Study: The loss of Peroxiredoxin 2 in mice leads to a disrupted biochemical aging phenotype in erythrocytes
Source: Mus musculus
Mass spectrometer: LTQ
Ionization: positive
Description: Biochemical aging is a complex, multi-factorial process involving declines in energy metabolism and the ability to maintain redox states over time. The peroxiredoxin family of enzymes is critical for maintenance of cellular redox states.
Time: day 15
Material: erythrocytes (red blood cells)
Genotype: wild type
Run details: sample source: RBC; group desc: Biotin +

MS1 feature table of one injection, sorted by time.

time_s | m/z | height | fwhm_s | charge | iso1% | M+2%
156 | 358.0 | 2.4e4 | 2 | - | - | -
156 | 584.8 | 2.2e4 | 2 | 1 | 50 | 10
156 | 303.0 | 1.5e4 | 4 | - | - | -
156 | 277.1 | 1.0e4 | 2 | - | - | -
156 | 441.9 | 9.6e3 | 6 | 1 | 35 | -
156 | 338.1 | 7.7e3 | 4 | - | - | -
156 | 352.8 | 2.4e4 | 2 | - | - | -
156 | 351.8 | 1.6e4 | 3 | - | - | -
156 | 295.1 | 8.2e3 | 4 | - | - | -
156 | 804.8 | 7.5e3 | 3 | - | - | -
157 | 422.8 | 1.5e4 | 3 | - | - | -
157 | 437.7 | 1.3e4 | 3 | - | - | -
157 | 435.1 | 1.1e4 | 3 | - | - | -
157 | 401.5 | 1.1e4 | 4 | - | - | -
157 | 353.1 | 1.1e4 | 4 | - | - | -
157 | 470.8 | 9.6e3 | 2 | - | - | -
157 | 622.9 | 7.0e4 | 2 | 1 | 39 | -
157 | 458.1 | 5.9e4 | 3 | 1 | 32 | 19
157 | 574.2 | 4.9e4 | 2 | - | - | -
157 | 387.0 | 4.1e4 | 1 | - | - | -
157 | 383.4 | 3.3e4 | 2 | - | - | -
157 | 422.0 | 2.9e4 | 2 | - | - | -
157 | 433.0 | 2.6e4 | 2 | 1 | 24 | -
157 | 216.1 | 2.5e4 | 4 | - | - | -
157 | 431.2 | 2.5e4 | 2 | 1 | 28 | -
157 | 594.2 | 2.3e4 | 4 | 1 | 54 | -
157 | 453.0 | 2.1e4 | 2 | - | - | -
157 | 774.0 | 1.9e4 | 2 | - | - | -
157 | 313.0 | 1.8e4 | 8 | - | - | -
157 | 611.0 | 1.4e4 | 3 | 1 | 37 | -
157 | 285.1 | 1.1e4 | 7 | - | - | -
157 | 438.7 | 1.0e4 | 4 | - | - | -
157 | 408.0 | 1.0e4 | 4 | - | - | -
157 | 617.9 | 9.7e3 | 2 | - | - | -
157 | 381.9 | 9.4e3 | 2 | - | - | -
157 | 663.3 | 8.0e3 | 3 | - | - | -
158 | 591.1 | 5.4e4 | 2 | 1 | 34 | 13
158 | 223.0 | 4.6e4 | 3 | - | - | -
158 | 609.0 | 4.1e4 | 2 | 1 | 54 | -
158 | 244.0 | 3.8e4 | 3 | - | - | -
